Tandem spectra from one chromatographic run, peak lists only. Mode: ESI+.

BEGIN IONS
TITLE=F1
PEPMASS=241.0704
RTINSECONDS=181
121.066 12
127.044 15
131.107 11
134.102 10
136.915 10
151.086 14
177.100 10
181.046 19
189.099 14
194.068 15
197.155 12
198.117 15
209.162 11
216.083 11
221.073 10
222.238 15
239.200 12
241.067 100
END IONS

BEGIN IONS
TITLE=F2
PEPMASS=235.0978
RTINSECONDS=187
91.050 55
94.896 47
101.029 66
107.091 54
109.102 57
115.052 71
127.057 51
145.062 53
151.073 49
156.114 57
157.031 51
173.055 63
174.062 57
180.228 55
203.070 69
204.098 59
205.084 100
216.095 47
END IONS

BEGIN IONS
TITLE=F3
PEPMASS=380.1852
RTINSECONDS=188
101.025 45
106.051 45
150.065 71
165.095 46
171.103 81
183.069 47
185.899 49
211.100 46
247.139 45
248.136 100
269.055 50
285.158 45
289.090 48
296.284 52
313.150 50
318.085 47
376.729 55
377.425 52
END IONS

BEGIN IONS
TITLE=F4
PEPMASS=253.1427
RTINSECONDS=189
95.010 26
133.104 20
161.097 19
167.145 19
197.054 18
208.084 51
209.090 18
211.089 19
212.093 23
221.082 19
227.049 19
228.055 16
231.058 18
233.147 23
235.128 22
236.181 17
251.121 22
253.139 100
END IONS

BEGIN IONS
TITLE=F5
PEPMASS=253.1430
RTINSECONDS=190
109.107 16
142.961 17
169.124 20
176.912 20
191.080 22
193.127 14
205.160 15
208.084 34
211.098 16
212.996 20
217.096 14
218.918 20
219.136 14
219.201 14
235.203 16
245.072 16
245.156 20
253.139 100
END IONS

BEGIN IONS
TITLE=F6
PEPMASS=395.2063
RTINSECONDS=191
155.087 16
197.085 16
207.077 17
237.105 16
250.863 16
253.069 21
281.139 16
296.075 17
313.234 15
335.727 17
337.184 19
348.114 17
348.162 16
351.076 16
355.370 19
357.414 17
393.194 19
395.205 100
END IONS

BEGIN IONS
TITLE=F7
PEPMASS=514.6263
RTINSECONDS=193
129.100 57
163.084 58
181.049 100
296.151 67
309.683 64
343.106 66
395.147 75
405.220 71
438.192 62
469.235 66
471.193 64
502.233 58
502.675 67
505.224 72
509.215 72
509.848 87
511.274 58
512.291 57
END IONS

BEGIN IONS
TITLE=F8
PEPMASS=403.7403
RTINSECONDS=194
99.043 24
133.087 43
152.051 25
177.111 24
221.139 43
276.150 24
278.094 26
357.806 25
367.184 35
368.203 25
384.227 88
385.251 24
392.748 47
393.260 28
395.226 100
401.208 31
401.268 25
401.822 27
END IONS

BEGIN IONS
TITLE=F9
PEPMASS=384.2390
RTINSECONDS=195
133.084 57
155.094 20
177.110 28
199.125 20
221.138 21
239.160 21
266.167 25
283.153 25
307.191 28
326.151 22
338.314 20
338.666 23
351.223 24
378.690 22
381.229 29
382.184 30
382.229 56
384.236 100
END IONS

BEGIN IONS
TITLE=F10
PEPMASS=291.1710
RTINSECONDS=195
98.057 57
113.147 74
120.078 57
121.099 60
137.094 59
140.103 56
160.125 100
175.024 97
185.081 83
192.867 73
199.153 71
202.948 60
203.022 76
205.049 63
258.115 63
264.770 64
271.160 57
273.224 79
END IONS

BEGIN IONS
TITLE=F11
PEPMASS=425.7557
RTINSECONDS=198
108.857 32
129.102 32
194.112 39
205.074 37
250.142 43
279.004 34
350.107 40
394.194 40
405.191 34
406.185 35
406.771 33
415.264 62
417.234 40
417.746 83
418.239 100
423.202 58
423.247 43
425.754 73
END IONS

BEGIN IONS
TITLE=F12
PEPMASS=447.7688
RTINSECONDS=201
181.042 53
218.103 65
222.155 60
223.846 59
227.100 59
268.119 57
286.157 54
349.184 56
368.164 59
403.655 53
407.735 55
428.260 63
436.775 84
437.787 56
439.246 100
439.759 70
440.757 55
443.262 60
END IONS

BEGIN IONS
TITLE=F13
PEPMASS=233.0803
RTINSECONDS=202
118.972 14
127.073 14
156.092 9
160.073 9
162.099 13
188.052 10
188.074 14
194.121 9
196.139 10
199.141 10
204.092 14
205.188 12
206.090 10
211.071 13
215.060 12
220.872 10
231.100 11
233.079 100
END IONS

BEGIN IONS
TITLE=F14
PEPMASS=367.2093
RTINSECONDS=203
161.097 9
180.073 9
193.215 11
223.200 12
243.131 9
245.075 10
249.111 10
284.701 9
303.116 11
305.133 10
311.121 13
316.239 9
335.060 10
349.204 17
364.192 10
365.151 13
365.196 23
367.208 100
END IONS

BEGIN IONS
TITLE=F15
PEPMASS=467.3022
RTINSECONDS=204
140.070 32
175.169 32
203.104 33
204.084 39
231.115 33
262.130 39
388.454 35
396.219 38
422.232 41
432.125 35
432.692 43
450.267 39
450.770 34
458.787 100
461.258 81
461.305 37
461.770 53
465.235 39
END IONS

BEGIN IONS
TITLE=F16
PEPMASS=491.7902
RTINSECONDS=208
104.050 38
132.109 38
133.083 56
177.110 75
191.105 36
221.139 92
243.149 64
265.167 69
267.151 39
309.193 40
401.124 36
430.250 38
474.223 36
489.047 35
489.267 40
489.558 45
490.237 48
491.797 100
END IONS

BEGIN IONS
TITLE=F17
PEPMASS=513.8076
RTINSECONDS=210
134.091 19
160.131 20
177.116 19
211.170 22
272.191 33
279.071 22
315.122 22
356.241 19
495.289 27
496.261 20
511.339 24
511.528 24
511.787 22
511.823 19
512.089 21
512.221 27
512.294 20
513.808 100
END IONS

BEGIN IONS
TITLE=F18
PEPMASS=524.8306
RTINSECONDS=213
139.118 61
140.051 63
181.051 100
200.064 58
221.147 60
269.130 60
325.089 96
405.260 72
484.156 59
488.589 60
516.813 60
517.860 65
522.269 58
522.315 67
522.921 77
523.093 63
523.148 59
523.263 91
END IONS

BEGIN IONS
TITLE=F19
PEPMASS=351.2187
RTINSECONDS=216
120.078 12
146.989 11
150.055 16
152.019 14
170.016 15
177.148 14
183.099 14
227.154 11
228.121 14
247.067 15
266.141 11
289.147 11
297.100 15
297.131 16
327.158 12
345.212 12
349.193 11
351.214 100
END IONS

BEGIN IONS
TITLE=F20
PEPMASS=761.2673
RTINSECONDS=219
167.073 40
181.049 100
283.176 48
313.107 32
326.111 44
330.109 52
339.119 37
343.107 62
385.168 41
401.157 92
421.215 42
652.523 37
665.213 39
670.582 34
725.928 33
743.167 34
758.807 82
759.228 44
END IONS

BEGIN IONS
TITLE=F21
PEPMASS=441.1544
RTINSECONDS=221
116.960 17
144.072 19
147.090 15
188.101 19
195.084 16
209.159 16
210.115 16
223.033 15
235.130 15
254.146 18
279.167 15
331.155 16
340.121 15
438.248 30
438.908 20
439.253 22
439.396 15
441.150 100
END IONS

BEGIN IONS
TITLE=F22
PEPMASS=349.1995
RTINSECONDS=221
119.083 17
133.104 13
141.058 14
158.108 16
194.124 16
199.105 14
209.110 14
275.204 14
278.257 20
286.093 14
295.162 13
305.171 18
313.162 15
314.151 15
333.183 13
340.811 16
347.180 37
349.197 100
END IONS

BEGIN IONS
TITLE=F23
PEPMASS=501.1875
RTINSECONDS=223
133.094 21
136.103 22
167.068 18
212.056 18
251.100 19
308.186 21
342.176 19
351.251 19
383.286 18
407.133 17
414.227 17
441.154 100
441.209 17
442.157 35
442.193 18
446.273 26
459.905 23
465.277 18
END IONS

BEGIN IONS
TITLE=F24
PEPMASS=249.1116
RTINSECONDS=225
98.973 4
105.078 4
137.034 4
147.119 4
151.078 4
151.110 5
157.118 4
173.097 4
181.143 4
194.063 4
201.047 4
204.087 7
210.052 4
221.061 4
227.076 4
237.078 4
247.135 4
249.110 100
END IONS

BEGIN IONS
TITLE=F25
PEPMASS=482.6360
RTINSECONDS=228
124.077 64
133.088 59
144.074 51
199.128 100
232.139 56
234.148 53
243.148 88
254.140 53
331.191 75
346.204 54
411.134 56
441.147 59
442.163 57
465.170 54
468.244 52
474.944 56
477.262 77
480.269 51
END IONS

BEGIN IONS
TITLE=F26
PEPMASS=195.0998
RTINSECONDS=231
107.046 56
109.067 58
133.099 45
137.038 28
137.064 37
161.062 58
171.996 40
182.117 33
193.002 38
193.082 32
193.179 32
195.100 100
END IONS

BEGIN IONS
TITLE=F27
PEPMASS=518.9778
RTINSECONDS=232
102.066 45
103.050 47
122.064 44
133.085 90
177.110 84
199.124 79
210.116 48
221.135 80
235.823 51
243.151 100
263.154 50
265.165 81
379.242 44
439.095 44
468.041 44
509.789 50
515.675 44
517.271 56
END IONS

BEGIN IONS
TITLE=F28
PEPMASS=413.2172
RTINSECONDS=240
86.889 18
142.046 16
143.011 16
193.118 16
215.060 18
239.111 17
243.144 18
251.204 20
275.082 17
351.110 16
361.237 16
367.092 17
387.173 18
410.707 19
411.203 37
411.240 21
411.344 16
413.213 100
END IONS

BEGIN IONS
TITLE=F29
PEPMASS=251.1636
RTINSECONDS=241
98.946 52
125.097 88
130.993 23
135.079 71
137.045 54
149.011 93
153.096 73
194.115 63
199.074 71
209.153 75
220.231 50
235.118 100
239.129 54
249.139 70
END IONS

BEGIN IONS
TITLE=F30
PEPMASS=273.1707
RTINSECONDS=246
125.095 40
126.097 39
131.082 30
141.092 48
144.041 40
153.076 48
157.203 36
168.057 33
176.040 38
185.062 35
212.137 32
212.198 50
213.153 41
215.142 43
218.115 39
257.257 50
261.058 43
271.097 100
END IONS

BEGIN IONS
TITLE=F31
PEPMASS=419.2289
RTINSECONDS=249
105.031 45
149.137 42
192.077 50
195.087 38
213.113 72
221.041 48
227.076 43
233.165 43
235.182 39
245.140 62
246.154 40
323.242 41
383.206 100
397.338 45
401.215 67
411.239 42
417.145 58
417.222 54
END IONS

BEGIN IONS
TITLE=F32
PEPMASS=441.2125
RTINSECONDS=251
103.050 7
127.037 6
137.057 7
142.978 7
163.071 7
233.081 7
234.078 8
267.845 7
304.032 9
351.177 6
373.200 6
389.253 7
407.660 6
424.281 11
438.234 7
439.195 7
439.229 11
441.212 100
END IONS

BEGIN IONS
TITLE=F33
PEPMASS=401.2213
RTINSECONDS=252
121.094 48
123.093 51
162.074 47
165.019 45
171.139 52
202.138 45
213.109 100
217.038 45
217.147 47
246.064 49
254.219 48
287.161 44
293.203 45
312.200 44
329.008 52
330.681 43
384.230 44
401.224 56
END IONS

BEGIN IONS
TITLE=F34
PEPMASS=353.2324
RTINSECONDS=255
82.960 11
107.081 11
140.964 18
154.045 13
179.081 10
217.193 11
219.136 12
275.168 11
286.016 16
306.215 16
319.084 12
331.199 17
337.202 12
350.659 11
351.121 12
351.174 27
351.212 24
353.230 100
END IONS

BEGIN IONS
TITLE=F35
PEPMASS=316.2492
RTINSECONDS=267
83.940 28
91.895 28
141.092 30
149.056 38
162.056 33
171.097 25
176.928 29
177.158 35
181.087 28
201.160 33
217.044 33
225.044 29
253.243 26
257.178 65
272.119 32
291.158 37
299.172 27
316.249 100
END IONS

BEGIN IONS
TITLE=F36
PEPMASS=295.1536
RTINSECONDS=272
135.079 7
148.067 6
149.098 7
159.063 6
160.135 26
161.134 14
183.107 8
185.078 6
186.005 7
187.109 8
224.108 7
236.108 7
254.927 6
266.843 6
267.172 8
293.170 13
293.237 16
295.151 100
END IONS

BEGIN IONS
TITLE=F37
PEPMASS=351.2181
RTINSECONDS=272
91.897 17
109.067 16
110.069 13
150.091 12
151.000 13
154.038 13
217.091 12
288.877 14
289.148 13
307.136 16
314.165 16
322.227 14
322.864 13
347.324 15
349.168 16
349.199 22
349.259 13
351.216 100
END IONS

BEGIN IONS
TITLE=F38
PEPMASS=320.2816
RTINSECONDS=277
144.081 20
163.145 15
196.086 17
199.082 16
203.107 16
203.990 15
223.209 17
226.270 18
245.097 16
264.138 22
266.245 26
284.261 46
287.163 15
302.029 17
302.268 52
303.127 18
303.269 19
320.280 100
END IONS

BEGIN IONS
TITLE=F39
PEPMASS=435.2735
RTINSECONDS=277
133.081 7
142.846 8
145.070 7
201.070 10
209.087 8
216.862 11
227.139 7
240.121 7
247.123 7
324.098 7
329.191 7
346.111 7
361.171 10
401.201 8
433.225 11
433.262 36
433.707 8
435.270 100
END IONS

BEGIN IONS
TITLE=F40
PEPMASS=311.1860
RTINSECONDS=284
118.071 54
130.998 55
136.050 65
139.113 81
177.126 57
193.160 61
221.032 57
223.034 62
230.886 62
233.914 49
259.171 53
264.993 55
265.259 63
266.193 74
275.201 69
293.148 55
293.215 55
309.206 100
END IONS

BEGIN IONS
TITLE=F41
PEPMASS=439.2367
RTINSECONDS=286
92.058 19
140.067 20
245.084 22
268.820 19
279.164 21
293.144 18
318.277 19
321.227 25
364.838 22
378.702 25
391.921 18
403.247 19
421.256 17
424.264 18
436.295 18
437.219 35
437.278 19
439.231 100
END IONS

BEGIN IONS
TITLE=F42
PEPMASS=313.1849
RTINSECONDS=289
95.082 20
125.095 22
128.069 21
135.047 18
191.036 17
195.140 18
215.043 16
221.029 16
228.094 20
231.194 17
251.172 18
265.174 22
277.218 17
279.037 20
285.090 20
296.925 16
311.189 29
313.182 100
END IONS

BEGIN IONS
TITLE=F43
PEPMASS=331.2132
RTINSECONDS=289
125.093 20
132.098 21
165.157 20
171.100 100
178.084 22
189.115 21
190.091 24
240.232 20
241.035 23
241.128 23
271.165 27
274.036 28
288.150 20
294.106 23
297.251 24
311.139 23
315.100 21
329.253 21
END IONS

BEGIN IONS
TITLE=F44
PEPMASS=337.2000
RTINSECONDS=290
189.102 25
218.077 20
244.278 18
252.123 20
278.210 22
284.154 31
291.182 26
293.175 22
293.980 21
295.128 21
297.138 20
298.096 20
319.187 20
319.219 25
319.255 22
330.186 26
335.213 86
337.201 100
END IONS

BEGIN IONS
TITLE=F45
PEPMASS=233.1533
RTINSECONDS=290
123.120 27
174.028 49
193.994 60
194.132 47
199.125 49
203.130 56
211.026 36
211.127 75
212.004 70
217.161 71
217.273 60
219.195 47
223.049 57
231.135 100
END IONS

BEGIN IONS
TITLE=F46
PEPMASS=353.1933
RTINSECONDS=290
110.057 32
135.001 29
167.104 30
177.084 30
179.071 33
228.130 31
245.166 45
250.927 28
267.126 27
293.223 30
295.241 27
297.197 30
315.189 29
334.153 27
351.176 33
351.214 78
351.227 66
353.196 100
END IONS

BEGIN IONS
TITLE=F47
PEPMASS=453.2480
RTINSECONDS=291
113.118 37
211.138 31
211.170 34
233.029 37
286.194 39
301.954 33
311.055 34
351.214 33
362.216 31
394.468 35
399.301 37
401.304 36
417.300 38
434.745 44
435.268 33
451.222 50
451.268 54
453.249 100
END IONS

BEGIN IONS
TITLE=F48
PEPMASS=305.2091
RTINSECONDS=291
105.052 36
115.033 32
126.159 40
129.934 31
144.086 29
149.093 29
157.096 27
191.033 34
202.164 29
207.115 40
245.088 38
249.120 43
284.201 44
285.189 27
286.194 33
289.209 28
303.044 33
305.210 100
END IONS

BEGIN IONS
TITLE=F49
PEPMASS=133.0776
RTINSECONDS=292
90.035 15
113.029 21
118.050 14
131.059 16
133.075 100
END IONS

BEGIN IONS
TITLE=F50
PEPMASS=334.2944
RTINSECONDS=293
215.034 12
227.127 9
234.980 12
235.093 11
243.113 13
263.198 12
268.256 10
275.125 10
280.259 23
284.073 12
293.087 10
316.284 83
317.164 11
317.289 23
332.199 11
332.246 11
332.319 10
334.296 100
END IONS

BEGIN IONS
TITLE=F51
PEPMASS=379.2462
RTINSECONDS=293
87.044 54
102.957 61
131.080 60
138.033 100
173.123 76
181.052 56
187.150 59
193.055 55
248.721 75
254.245 56
277.053 54
318.103 52
339.186 59
342.695 50
343.270 69
351.662 76
377.168 65
377.229 76
END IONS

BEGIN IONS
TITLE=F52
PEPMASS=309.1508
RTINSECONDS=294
106.072 65
133.145 68
147.041 100
162.070 51
167.091 54
175.114 58
177.166 52
186.070 51
191.113 53
191.146 54
205.055 50
221.094 51
235.076 89
236.083 48
239.077 48
261.171 49
267.099 74
291.205 82
END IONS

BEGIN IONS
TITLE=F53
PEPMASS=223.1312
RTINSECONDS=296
95.084 31
137.027 26
155.106 25
162.008 25
175.085 17
175.820 13
177.002 21
177.055 63
179.105 20
180.089 32
182.122 15
182.883 22
189.082 15
189.167 24
191.003 21
197.099 31
200.974 24
223.130 100
END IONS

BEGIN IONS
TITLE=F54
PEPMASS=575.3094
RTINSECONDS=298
178.116 84
238.109 64
256.146 70
317.291 63
337.169 64
379.194 71
387.212 93
388.204 83
401.215 100
415.232 72
416.235 93
496.163 99
525.365 64
525.671 74
539.282 92
555.402 63
557.292 82
568.290 80
END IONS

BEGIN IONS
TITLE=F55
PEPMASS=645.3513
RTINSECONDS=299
139.085 54
141.094 53
209.078 53
211.132 50
251.239 49
295.193 54
316.283 100
317.280 58
393.732 50
455.923 53
519.406 50
535.338 61
575.424 53
597.964 54
607.305 53
617.822 59
640.359 57
643.378 71
END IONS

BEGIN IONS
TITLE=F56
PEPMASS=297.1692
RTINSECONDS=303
119.014 26
127.071 26
149.103 29
149.132 34
177.171 31
187.883 31
194.002 32
195.891 26
220.024 32
233.238 30
237.105 28
251.034 29
254.248 32
257.250 100
261.229 36
280.261 68
293.066 36
295.148 33
END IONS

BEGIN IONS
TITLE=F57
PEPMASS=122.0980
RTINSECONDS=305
106.063 20
107.070 15
120.045 18
122.095 100
END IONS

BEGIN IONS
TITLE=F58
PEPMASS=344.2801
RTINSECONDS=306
97.883 9
123.082 8
162.023 10
163.074 10
170.096 9
203.990 11
240.234 28
241.233 8
253.182 10
261.100 9
285.209 15
285.262 10
286.143 13
286.210 10
287.779 11
324.224 10
342.308 10
344.279 100
END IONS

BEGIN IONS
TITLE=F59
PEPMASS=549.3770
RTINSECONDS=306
117.070 42
177.111 36
223.132 51
245.140 82
278.214 37
289.127 39
304.278 37
351.188 41
375.255 45
387.255 64
407.193 36
441.255 38
463.189 37
492.738 36
529.347 61
546.814 42
547.301 67
547.354 100
END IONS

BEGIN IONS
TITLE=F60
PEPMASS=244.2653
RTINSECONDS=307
118.052 8
150.013 13
163.104 13
166.135 15
172.987 13
176.124 8
178.985 10
210.081 18
215.092 18
225.188 8
226.183 10
244.262 100
END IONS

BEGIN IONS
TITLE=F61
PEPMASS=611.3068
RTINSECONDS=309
130.074 9
179.076 10
213.112 12
223.072 12
233.075 11
234.179 10
243.097 9
279.157 9
280.132 10
387.233 10
439.772 9
460.191 10
509.729 10
541.804 11
555.449 11
604.332 9
609.324 33
611.308 100
END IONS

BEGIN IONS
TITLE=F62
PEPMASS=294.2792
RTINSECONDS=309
93.080 32
147.117 41
151.115 32
160.056 42
160.132 100
161.135 48
167.104 30
209.119 37
223.136 39
233.120 33
235.988 36
237.145 27
241.199 31
244.107 35
257.198 37
273.119 34
279.236 34
294.276 27
END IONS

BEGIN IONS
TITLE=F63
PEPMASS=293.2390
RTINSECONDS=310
86.000 100
121.101 56
135.007 78
142.119 59
151.112 58
152.112 80
158.972 64
161.122 72
205.126 80
235.890 66
236.098 75
247.157 70
254.086 64
262.121 72
262.256 69
273.098 52
291.191 67
291.222 61
END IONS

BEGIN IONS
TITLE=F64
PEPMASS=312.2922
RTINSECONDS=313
135.016 48
147.109 54
163.145 54
169.046 46
181.124 63
220.056 58
221.037 49
254.242 49
264.270 48
265.252 46
269.143 63
274.089 51
277.225 55
288.008 45
292.198 65
293.210 53
294.281 100
312.293 47
END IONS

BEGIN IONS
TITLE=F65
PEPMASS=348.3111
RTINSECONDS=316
123.120 13
127.129 18
131.070 19
145.010 14
148.084 13
155.074 15
193.043 15
227.166 16
278.094 17
281.172 18
296.041 23
300.157 19
311.198 14
330.296 59
331.306 16
340.704 16
346.309 14
348.310 100
END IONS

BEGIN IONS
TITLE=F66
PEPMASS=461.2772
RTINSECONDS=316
98.057 35
171.107 38
193.079 49
197.110 43
227.125 100
245.135 36
249.148 34
268.272 33
273.166 62
343.144 39
344.329 42
371.114 35
393.309 34
397.229 33
420.321 35
429.246 34
443.265 54
459.284 45
END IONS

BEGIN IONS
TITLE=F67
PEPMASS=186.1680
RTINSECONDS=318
100.073 7
101.853 10
114.085 6
122.086 6
126.097 9
136.099 8
140.107 8
141.840 4
142.048 4
142.126 6
143.938 8
145.939 7
163.903 5
167.142 8
169.080 4
184.164 5
186.166 100
END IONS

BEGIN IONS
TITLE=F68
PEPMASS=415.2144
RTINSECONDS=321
117.070 27
119.084 100
133.063 28
180.135 22
197.030 23
201.149 21
210.110 27
223.096 23
225.015 23
233.111 25
279.207 33
301.138 22
335.209 26
377.263 26
378.164 22
380.175 35
401.008 25
415.211 55
END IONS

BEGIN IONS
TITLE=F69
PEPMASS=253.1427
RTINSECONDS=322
91.056 11
99.914 11
113.067 11
153.091 12
163.008 13
172.140 16
184.083 13
195.102 15
214.110 11
215.148 11
224.117 13
225.110 13
227.205 12
235.212 12
241.066 12
251.138 12
251.191 13
253.141 100
END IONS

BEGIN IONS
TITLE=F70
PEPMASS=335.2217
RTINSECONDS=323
133.102 62
135.086 87
139.148 82
149.096 52
164.092 25
177.124 75
196.003 15
199.136 39
209.116 61
219.178 56
275.194 20
292.198 29
294.243 61
315.185 82
319.233 98
333.056 69
333.695 100
END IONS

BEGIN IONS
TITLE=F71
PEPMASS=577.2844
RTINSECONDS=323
121.085 8
143.111 9
153.095 8
167.106 8
171.107 8
193.121 8
221.132 10
244.160 8
245.144 10
311.125 100
312.129 14
313.118 12
314.206 8
333.168 9
389.463 10
401.239 9
464.213 9
557.335 15
END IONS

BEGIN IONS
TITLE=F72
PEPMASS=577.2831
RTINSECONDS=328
149.057 12
171.102 21
183.101 12
217.105 12
247.853 13
281.169 12
291.141 12
302.099 12
310.270 27
311.128 100
312.129 43
313.119 27
395.198 12
419.245 13
542.393 12
557.330 35
557.392 18
563.385 13
END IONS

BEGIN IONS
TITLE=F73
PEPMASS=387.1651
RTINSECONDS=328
117.072 23
136.918 37
209.176 25
225.149 20
288.965 25
290.157 28
298.244 21
305.110 100
307.282 20
323.125 68
324.152 26
341.128 79
343.134 19
358.683 26
364.143 20
367.187 22
369.234 20
385.178 26
END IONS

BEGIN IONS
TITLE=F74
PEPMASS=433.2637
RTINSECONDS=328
135.074 45
136.922 100
165.090 46
177.097 42
265.229 47
268.256 66
283.259 53
306.109 57
323.129 56
346.135 45
348.129 46
348.690 52
364.147 49
368.149 43
369.127 56
385.338 57
397.231 43
413.256 48
END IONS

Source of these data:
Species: Homo sapiens
Instrument: maXis
Preparation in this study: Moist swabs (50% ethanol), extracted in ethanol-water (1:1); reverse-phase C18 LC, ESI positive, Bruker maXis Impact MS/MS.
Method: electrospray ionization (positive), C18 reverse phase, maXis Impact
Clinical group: healthy
Extract: ethanol-water (1:1)
Material: skin swab
Study: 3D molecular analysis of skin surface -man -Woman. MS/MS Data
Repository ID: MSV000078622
